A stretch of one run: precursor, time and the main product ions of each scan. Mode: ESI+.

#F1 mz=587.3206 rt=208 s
# m/z;intensidad
185.163;100
307.002;62
244.165;60
129.101;40
189.085;38
213.158;33
217.080;31
290.097;21
199.109;20
185.090;19
215.098;19
147.111;17
229.116;17
169.096;16

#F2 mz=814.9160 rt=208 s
# m/z;intensidad
471.326;100
226.153;81
286.137;77
284.122;75
578.310;69
456.208;68
171.076;55
343.123;54
213.087;53
201.123;47
773.434;45
258.140;44
355.160;42
642.391;35

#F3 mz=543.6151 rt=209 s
# m/z;intensidad
226.154;100
213.086;85
284.123;65
129.101;59
185.091;31
201.122;31
471.326;30
127.050;25
325.223;21
173.055;21
246.180;21
227.157;19
147.112;18
355.196;18

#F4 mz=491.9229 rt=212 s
# m/z;intensidad
244.161;100
129.099;95
147.110;31
414.226;28
283.135;28
396.217;26
301.144;24
157.058;22
302.128;22
290.092;21
102.054;21
203.063;20
189.083;20
226.151;20

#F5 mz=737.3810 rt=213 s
# m/z;intensidad
244.160;100
129.100;89
414.225;49
737.389;37
301.143;34
396.220;22
283.135;19
147.110;19
226.149;17
456.301;17
506.167;16
258.102;16
130.082;16
186.119;15

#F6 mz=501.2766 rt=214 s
# m/z;intensidad
129.100;100
258.103;30
216.093;30
110.070;29
136.072;25
485.262;23
286.132;23
457.268;22
130.084;22
187.067;21
102.052;20
199.066;20
171.071;19
242.108;19

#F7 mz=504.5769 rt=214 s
# m/z;intensidad
129.099;100
136.073;38
171.074;33
230.145;32
102.052;26
245.072;24
219.074;24
147.109;22
199.067;21
130.086;17
217.076;17
424.213;16
181.060;16
310.168;16

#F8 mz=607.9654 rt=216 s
# m/z;intensidad
129.099;100
213.081;41
363.178;40
310.138;37
147.109;34
173.089;33
110.068;32
130.083;30
120.080;24
199.175;24
244.121;23
417.138;21
221.120;21
585.234;21

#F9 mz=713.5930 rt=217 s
# m/z;intensidad
129.097;100
226.109;31
244.119;23
213.078;23
185.086;21
207.105;14
344.113;13
159.069;12
230.104;11
120.075;11
247.065;10
569.237;10
227.110;10
505.239;9

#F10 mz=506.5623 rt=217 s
# m/z;intensidad
129.097;100
127.044;51
215.128;43
133.055;39
258.134;39
102.049;38
173.048;34
197.118;33
120.075;32
237.123;30
212.131;29
136.069;29
185.047;25
147.106;24

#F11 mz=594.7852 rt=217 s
# m/z;intensidad
129.097;100
213.079;43
306.988;42
169.090;41
207.102;40
130.100;33
129.062;31
110.065;30
211.137;29
227.095;28
187.140;27
215.130;26
226.108;25
226.143;25

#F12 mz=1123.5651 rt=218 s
# m/z;intensidad
129.100;100
1123.563;56
244.123;55
226.115;54
355.157;24
245.127;23
442.218;16
331.156;16
1102.215;16
405.218;15
130.103;15
147.111;13
533.238;13
946.436;12

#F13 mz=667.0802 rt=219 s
# m/z;intensidad
129.100;100
622.014;95
316.107;78
227.061;72
189.082;52
258.097;50
187.067;37
387.142;34
215.134;34
159.074;34
215.096;32
143.113;32
130.101;32
245.072;30

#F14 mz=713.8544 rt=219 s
# m/z;intensidad
129.100;100
110.068;53
226.113;44
213.081;35
244.129;28
155.082;27
313.177;24
324.155;22
245.074;20
139.084;18
195.104;18
369.130;17
185.086;17
153.101;17

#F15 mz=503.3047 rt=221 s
# m/z;intensidad
159.092;100
129.101;78
201.124;35
185.089;34
133.084;32
188.070;32
136.070;31
276.131;29
226.118;25
184.106;24
200.138;23
139.085;22
213.082;22
172.107;22

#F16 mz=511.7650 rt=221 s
# m/z;intensidad
159.093;100
175.121;53
488.289;40
136.077;37
110.073;32
304.165;22
417.250;18
160.096;17
115.088;16
129.104;14
266.128;13
130.066;13
186.126;13
201.090;12

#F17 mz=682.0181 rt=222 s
# m/z;intensidad
159.093;100
129.103;31
110.073;28
187.089;16
175.120;15
488.283;15
209.104;13
201.090;11
170.061;11
130.067;11
550.322;10
337.207;10
226.119;10
136.077;9

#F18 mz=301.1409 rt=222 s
# m/z;intensidad
198.039;100
239.079;77
301.140;65
212.055;47
180.083;34
199.046;31
256.082;27
226.072;21
240.079;14
213.059;14
215.041;11
200.043;11
238.071;9
223.046;9

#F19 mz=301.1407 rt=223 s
# m/z;intensidad
198.039;100
239.077;58
301.141;52
212.057;32
213.059;26
180.083;25
226.073;19
238.070;19
199.044;18
240.081;15
256.083;15
179.075;10
213.095;10
200.033;10

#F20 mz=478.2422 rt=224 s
# m/z;intensidad
129.104;100
244.131;56
213.090;49
209.092;47
215.143;36
201.126;30
227.105;29
110.073;29
147.113;28
187.145;27
226.122;27
175.123;25
155.083;23
120.082;23

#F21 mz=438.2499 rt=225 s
# m/z;intensidad
110.071;100
171.148;71
186.086;53
129.101;46
228.132;40
266.160;35
171.111;28
209.101;28
181.107;23
257.123;23
199.143;19
310.173;19
141.065;19
143.117;18

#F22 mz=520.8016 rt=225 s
# m/z;intensidad
127.085;100
155.080;79
169.132;58
413.202;44
284.159;43
129.101;38
197.126;38
217.081;38
330.167;35
248.158;26
110.071;24
120.079;22
252.132;21
189.086;20

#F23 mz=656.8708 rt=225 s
# m/z;intensidad
171.148;100
155.082;47
266.162;42
228.132;41
110.071;38
327.204;35
173.091;35
199.143;34
129.101;27
136.076;26
447.232;25
200.140;23
143.114;23
172.152;22

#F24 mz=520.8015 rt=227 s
# m/z;intensidad
127.085;100
155.080;85
413.200;75
169.133;56
248.158;54
330.167;53
129.101;53
217.082;48
110.071;36
167.080;31
197.128;30
147.113;30
130.083;29
298.143;28

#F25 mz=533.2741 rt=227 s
# m/z;intensidad
215.138;100
129.101;95
136.075;91
155.081;52
262.140;52
197.128;49
110.070;46
187.106;46
243.130;43
120.079;41
333.176;37
200.136;35
166.057;35
251.106;33

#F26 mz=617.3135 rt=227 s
# m/z;intensidad
129.102;100
344.145;62
540.005;52
231.059;39
213.085;38
240.133;38
226.119;38
120.080;37
415.181;35
244.127;34
159.075;27
207.112;25
569.261;23
215.137;22

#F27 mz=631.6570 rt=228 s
# m/z;intensidad
185.128;100
157.133;87
129.101;46
213.086;42
363.187;27
532.921;24
110.071;23
120.079;23
147.112;22
310.138;20
567.253;20
381.176;19
130.084;19
199.108;19

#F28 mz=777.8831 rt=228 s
# m/z;intensidad
316.111;100
227.064;95
317.114;44
288.121;38
144.069;36
245.075;34
133.060;33
110.072;33
387.151;32
136.074;31
129.101;28
388.149;27
258.108;25
143.116;24

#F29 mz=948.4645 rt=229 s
# m/z;intensidad
316.112;100
387.150;77
227.065;37
245.076;30
288.117;26
301.149;23
317.115;17
388.153;12
258.108;11
286.101;9
486.218;8
187.070;7
133.060;6
143.117;6

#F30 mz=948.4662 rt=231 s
# m/z;intensidad
316.113;100
387.150;63
227.065;49
245.076;29
288.119;26
388.152;15
317.115;14
301.150;14
187.072;9
143.117;8
286.103;8
133.060;8
289.121;7
258.109;7

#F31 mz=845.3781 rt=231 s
# m/z;intensidad
845.376;100
156.076;64
559.215;34
343.123;31
490.192;31
298.106;28
230.075;28
269.158;24
110.069;22
542.179;21
356.190;19
316.110;16
144.064;16
429.133;15

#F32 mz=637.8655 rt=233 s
# m/z;intensidad
439.748;100
391.220;95
342.692;90
129.101;69
309.690;62
136.074;62
397.241;59
343.192;54
392.222;51
488.266;41
342.181;40
201.122;39
391.728;37
159.092;32

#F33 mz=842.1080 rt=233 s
# m/z;intensidad
613.001;100
110.073;57
842.116;56
381.174;54
739.387;53
612.662;50
156.076;42
739.724;37
740.052;34
284.123;27
147.076;26
740.394;25
458.189;25
734.403;24

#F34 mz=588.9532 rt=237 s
# m/z;intensidad
129.102;100
120.079;48
136.074;41
256.129;35
173.128;29
226.115;28
147.113;27
110.071;27
187.139;25
127.087;24
187.070;24
132.101;23
199.107;21
214.117;20

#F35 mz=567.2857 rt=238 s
# m/z;intensidad
136.075;100
215.137;86
129.102;79
211.077;61
197.129;60
300.065;58
243.133;45
120.079;38
213.085;38
226.119;34
110.070;33
244.128;32
360.194;29
147.114;29

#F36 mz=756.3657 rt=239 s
# m/z;intensidad
756.364;100
129.101;90
110.071;73
445.225;46
136.076;37
159.078;36
183.148;35
684.337;32
316.114;30
209.102;30
226.118;30
202.080;28
181.101;25
258.106;25

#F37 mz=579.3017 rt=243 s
# m/z;intensidad
136.075;100
110.071;94
120.079;91
129.102;76
283.142;53
226.154;53
235.119;44
166.060;41
147.110;29
187.106;29
162.104;29
201.121;27
227.154;25
246.178;22

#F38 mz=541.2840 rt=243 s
# m/z;intensidad
255.144;100
187.070;83
110.069;78
258.105;64
287.134;58
129.101;46
141.065;44
226.156;44
216.097;40
185.091;38
157.098;34
209.101;32
120.080;31
326.182;30

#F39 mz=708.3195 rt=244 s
# m/z;intensidad
176.106;100
129.101;94
221.128;82
120.080;82
249.122;74
110.068;65
217.082;59
346.135;52
231.109;49
451.263;48
245.076;45
136.075;45
364.148;45
344.143;44

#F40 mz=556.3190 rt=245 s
# m/z;intensidad
127.085;100
129.102;81
136.075;75
120.080;66
155.081;59
201.123;47
227.104;42
191.118;42
330.165;41
195.110;39
173.126;36
252.107;36
110.071;36
169.131;35

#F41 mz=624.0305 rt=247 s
# m/z;intensidad
622.030;100
540.005;11
477.987;5
558.015;4
455.987;3
393.968;3
475.993;3
624.033;2

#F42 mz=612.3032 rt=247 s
# m/z;intensidad
237.123;100
110.071;29
235.118;29
265.118;28
120.080;17
136.075;17
238.125;15
166.060;12
207.124;11
147.112;10
130.085;10
192.101;7
589.329;7
285.134;7

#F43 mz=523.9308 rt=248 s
# m/z;intensidad
129.102;100
110.071;69
226.154;38
115.088;38
136.075;34
173.128;34
147.113;31
201.122;28
504.285;28
244.131;28
351.164;27
159.084;26
226.121;26
156.106;25

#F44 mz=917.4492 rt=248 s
# m/z;intensidad
237.122;100
265.117;97
917.449;72
235.117;64
711.858;61
712.359;43
663.335;24
712.862;23
266.120;22
238.126;21
785.394;21
246.179;21
412.184;20
786.394;20

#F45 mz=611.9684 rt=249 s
# m/z;intensidad
237.122;100
235.117;36
120.079;30
110.071;28
265.117;26
136.075;19
238.125;14
166.059;11
129.102;10
207.123;10
130.084;9
192.101;8
400.160;8
246.180;8

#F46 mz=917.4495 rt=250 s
# m/z;intensidad
265.115;100
237.122;86
917.459;54
712.361;47
235.115;42
711.858;41
136.076;30
712.857;27
120.080;26
785.391;26
207.119;25
605.287;25
138.055;24
413.176;24

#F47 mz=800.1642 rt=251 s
# m/z;intensidad
237.121;100
265.116;47
129.101;42
187.067;29
110.071;28
216.095;27
136.073;27
171.109;23
199.108;22
155.083;21
258.139;21
339.201;21
102.051;20
189.118;20

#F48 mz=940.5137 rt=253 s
# m/z;intensidad
940.513;100
446.259;63
447.268;27
348.194;26
138.056;22
261.167;22
136.059;21
171.111;18
227.098;17
233.166;16
349.208;16
173.125;15
215.135;15
343.160;15

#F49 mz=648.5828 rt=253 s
# m/z;intensidad
185.128;100
129.102;86
157.133;76
120.080;70
110.071;57
213.086;50
136.074;46
159.090;45
169.131;44
116.069;42
494.206;42
155.079;40
268.127;38
227.100;37

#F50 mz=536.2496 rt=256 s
# m/z;intensidad
110.071;100
237.122;54
120.079;50
129.102;42
324.128;28
235.118;28
136.074;25
201.122;24
174.090;19
159.092;17
213.084;17
265.119;16
219.107;16
218.111;15

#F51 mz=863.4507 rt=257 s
# m/z;intensidad
173.128;100
201.121;78
173.089;38
183.149;36
272.161;33
211.143;31
258.105;31
373.204;28
325.186;24
326.201;23
212.101;23
129.104;22
228.132;19
342.181;19

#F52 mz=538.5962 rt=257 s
# m/z;intensidad
120.080;100
110.071;98
175.118;41
129.102;34
268.166;29
136.074;27
177.101;25
201.124;24
235.116;24
155.081;23
183.149;23
253.092;21
193.106;21
104.053;19

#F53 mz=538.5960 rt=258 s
# m/z;intensidad
120.081;100
110.071;56
183.147;32
129.101;28
175.118;22
253.090;20
129.064;19
225.097;19
201.123;18
104.054;17
127.086;14
237.134;14
157.096;13
240.171;13

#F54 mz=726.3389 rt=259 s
# m/z;intensidad
129.101;100
200.138;48
136.075;41
325.187;35
183.147;32
159.087;27
226.116;26
211.141;25
195.113;23
215.139;23
229.095;22
110.070;21
227.119;20
183.111;20

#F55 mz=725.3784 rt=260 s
# m/z;intensidad
200.138;100
183.149;85
129.101;78
325.185;75
126.054;61
175.116;48
211.142;47
183.112;47
195.112;45
110.071;44
579.287;42
228.134;40
98.059;38
546.941;36

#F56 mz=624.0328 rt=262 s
# m/z;intensidad
622.029;100
540.005;12
477.988;4
475.992;4
558.015;4
393.969;3
455.985;3
624.033;2
415.970;2
413.974;2

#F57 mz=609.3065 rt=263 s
# m/z;intensidad
205.097;100
156.075;99
177.101;94
120.080;80
129.102;61
110.070;58
262.120;50
186.087;50
178.099;40
237.132;39
187.108;33
173.129;30
231.124;30
141.100;29

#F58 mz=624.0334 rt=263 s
# m/z;intensidad
622.029;100
540.005;12
477.988;5
558.016;4
475.992;4
393.970;3
455.987;2
413.976;2
331.952;2
624.033;2

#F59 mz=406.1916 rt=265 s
# m/z;intensidad
136.075;100
110.070;97
303.144;88
120.079;84
235.117;70
166.060;58
257.137;49
237.123;45
400.194;42
192.100;37
176.109;36
382.185;34
311.138;33
174.090;32

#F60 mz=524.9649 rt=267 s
# m/z;intensidad
129.101;100
120.080;99
233.162;67
159.110;49
201.122;41
136.072;31
152.056;30
187.108;29
110.072;28
213.084;26
256.125;25
251.149;23
173.129;23
189.086;22

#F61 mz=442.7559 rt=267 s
# m/z;intensidad
201.121;100
129.101;43
127.086;34
200.139;34
283.179;33
252.168;31
120.079;31
191.083;28
330.127;26
173.126;25
411.272;25
135.030;24
215.099;23
197.101;22

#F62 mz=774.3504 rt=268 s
# m/z;intensidad
388.097;100
231.060;86
501.181;74
473.188;46
572.220;41
273.071;34
129.102;34
573.217;28
268.165;22
136.076;20
187.105;20
110.072;19
158.045;18
120.078;17

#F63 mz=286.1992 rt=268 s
# m/z;intensidad
214.032;100
286.197;51
184.169;38
227.123;26
215.035;24
144.100;23
256.077;19
241.055;18
186.038;18
182.057;16
149.094;13
197.088;13
145.104;12
203.028;12

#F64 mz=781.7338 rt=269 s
# m/z;intensidad
285.156;100
427.228;84
356.191;72
214.117;65
569.301;62
147.076;62
130.047;61
169.095;58
218.111;46
143.081;46
311.171;45
498.265;44
640.339;39
226.116;38

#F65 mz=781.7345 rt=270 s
# m/z;intensidad
147.077;100
129.102;80
356.193;72
427.227;71
120.080;68
214.118;67
226.116;67
285.154;64
311.169;61
171.115;60
461.234;57
498.265;54
169.094;52
779.396;52

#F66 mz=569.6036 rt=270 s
# m/z;intensidad
237.122;100
110.071;57
136.075;39
235.117;32
120.080;27
265.116;27
207.124;16
238.126;15
183.111;13
166.060;13
192.102;12
229.115;12
228.133;11
266.121;11

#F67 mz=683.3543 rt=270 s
# m/z;intensidad
173.130;100
129.101;62
152.056;45
175.118;44
213.083;44
201.123;43
110.069;40
155.081;37
147.110;35
187.102;35
120.079;33
136.075;31
597.291;31
200.105;30

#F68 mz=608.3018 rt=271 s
# m/z;intensidad
110.071;100
171.112;87
120.079;83
129.100;61
226.154;47
143.115;40
159.087;38
173.130;36
235.102;35
223.150;34
384.186;30
157.096;28
141.101;26
121.082;26

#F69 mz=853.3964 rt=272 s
# m/z;intensidad
265.114;100
237.121;70
120.077;43
201.121;39
216.095;34
233.084;29
731.324;29
256.093;28
648.311;28
214.161;27
230.116;27
589.262;26
652.283;26
242.110;26

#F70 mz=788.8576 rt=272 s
# m/z;intensidad
129.100;100
120.079;87
110.071;78
619.837;68
464.213;63
270.103;62
288.117;60
417.173;59
199.105;54
136.074;50
227.099;49
187.073;48
262.137;47
153.098;43

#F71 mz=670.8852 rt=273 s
# m/z;intensidad
129.099;100
273.117;76
229.151;71
110.069;67
623.024;62
186.123;58
201.120;58
485.266;55
155.078;55
173.126;54
297.150;52
255.109;52
171.110;47
185.163;47

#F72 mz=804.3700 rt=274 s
# m/z;intensidad
415.177;100
344.142;69
129.099;62
199.104;59
486.212;55
159.092;43
229.113;39
256.123;37
258.111;36
316.144;35
115.087;32
284.196;32
203.065;32
314.123;31

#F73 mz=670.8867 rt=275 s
# m/z;intensidad
129.100;100
187.142;63
229.152;62
110.070;47
622.028;46
187.105;43
186.123;41
201.122;39
297.151;38
623.032;38
213.085;37
185.089;34
330.162;32
315.164;31

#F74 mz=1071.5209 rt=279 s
# m/z;intensidad
1071.520;100
446.246;57
447.249;14
279.106;10
461.209;10
248.154;8
593.314;7
230.139;6
428.238;6
204.082;5
251.111;5
479.214;5
680.344;5
330.171;5

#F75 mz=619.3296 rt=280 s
# m/z;intensidad
539.988;100
477.973;54
557.997;35
455.971;25
393.959;24
475.978;22
415.957;21
331.942;16
413.962;15
351.948;13
129.098;12
125.987;11
289.933;9
269.927;8

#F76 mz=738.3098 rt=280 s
# m/z;intensidad
129.099;100
213.086;69
568.331;68
197.122;68
555.230;48
227.092;47
159.087;45
231.090;43
120.075;43
156.070;41
245.066;40
229.110;39
160.072;38
201.118;38

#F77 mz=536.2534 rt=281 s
# m/z;intensidad
251.107;100
120.074;58
446.236;51
206.088;51
248.146;32
279.100;18
181.086;16
104.047;15
349.188;15
252.110;13
147.104;13
282.129;13
207.097;12
233.151;12

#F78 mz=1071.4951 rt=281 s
# m/z;intensidad
1071.495;100
446.235;83
447.238;24
461.195;17
593.296;14
279.100;12
251.106;11
248.146;8
428.229;8
330.163;8
349.183;7
392.177;6
479.207;6
680.321;6

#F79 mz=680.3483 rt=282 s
# m/z;intensidad
159.073;100
186.118;82
129.098;81
258.135;54
201.117;50
183.106;46
430.214;37
200.133;36
120.076;34
412.211;33
214.116;32
313.180;28
110.068;28
155.112;27

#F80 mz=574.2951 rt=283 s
# m/z;intensidad
159.087;100
237.129;85
129.098;51
166.057;51
186.116;40
110.068;40
350.208;38
120.077;27
220.102;27
170.055;24
209.132;21
199.102;20
143.114;19
355.165;19

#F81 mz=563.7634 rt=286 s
# m/z;intensidad
237.122;100
235.117;38
136.074;36
400.160;20
238.124;19
110.071;18
120.080;17
285.135;16
192.101;16
382.182;13
166.059;13
265.117;12
257.138;11
497.209;10

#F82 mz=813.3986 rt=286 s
# m/z;intensidad
216.097;100
344.155;43
605.273;33
105.065;32
213.086;27
318.165;27
110.071;25
185.091;23
233.125;21
284.131;20
327.131;19
130.064;19
156.076;19
159.091;17

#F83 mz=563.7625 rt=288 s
# m/z;intensidad
237.122;100
136.074;72
235.118;49
129.100;48
110.071;48
120.081;39
285.130;27
238.126;23
400.160;20
382.188;19
257.137;18
314.040;18
216.107;18
101.068;15

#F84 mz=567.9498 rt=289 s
# m/z;intensidad
120.080;100
235.115;34
129.100;26
428.249;22
110.072;21
171.112;20
229.114;20
494.919;19
218.095;19
201.122;18
400.156;18
199.105;17
183.110;17
181.097;17

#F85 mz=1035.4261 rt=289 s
# m/z;intensidad
501.183;100
388.099;95
643.254;88
572.217;79
573.223;56
502.186;41
199.107;38
473.185;38
231.058;37
474.187;37
389.101;36
574.241;33
756.341;32
273.068;28

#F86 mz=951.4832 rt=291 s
# m/z;intensidad
244.090;100
430.228;90
201.085;86
412.214;84
543.314;76
432.207;64
341.182;57
343.162;49
258.143;49
214.118;47
333.138;44
129.101;43
187.071;40
216.100;38

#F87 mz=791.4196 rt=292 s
# m/z;intensidad
129.100;100
237.134;88
166.059;64
350.217;46
159.090;43
220.107;40
451.265;38
659.349;34
186.123;31
199.107;29
175.118;24
660.346;23
209.139;22
215.105;21

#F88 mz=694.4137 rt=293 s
# m/z;intensidad
129.102;100
213.160;75
159.090;68
110.070;63
185.091;59
227.102;53
120.079;52
229.119;47
209.097;44
183.145;42
201.099;42
173.125;40
143.116;39
427.177;39

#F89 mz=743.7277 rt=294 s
# m/z;intensidad
659.344;100
159.078;52
258.143;46
129.102;43
159.088;43
412.217;36
660.348;34
186.122;33
341.181;29
602.323;27
416.258;26
315.129;25
201.122;25
131.080;24

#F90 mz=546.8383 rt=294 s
# m/z;intensidad
133.085;100
129.103;34
177.111;24
146.091;18
229.118;17
155.099;16
136.062;16
166.093;15
167.089;15
213.085;14
120.078;14
493.997;14
134.092;12
221.146;12

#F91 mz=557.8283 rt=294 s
# m/z;intensidad
227.174;100
201.122;63
233.149;52
133.084;50
129.101;49
136.072;47
213.086;47
199.178;47
110.072;45
173.090;44
120.082;43
215.113;35
251.146;35
258.102;35

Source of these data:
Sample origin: Homo sapiens
Instrument: maXis
Preparation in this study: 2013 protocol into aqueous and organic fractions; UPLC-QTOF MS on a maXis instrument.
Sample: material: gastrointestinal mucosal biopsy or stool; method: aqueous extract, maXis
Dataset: Human dataset
Tags: Human, Gastrointestinal tract
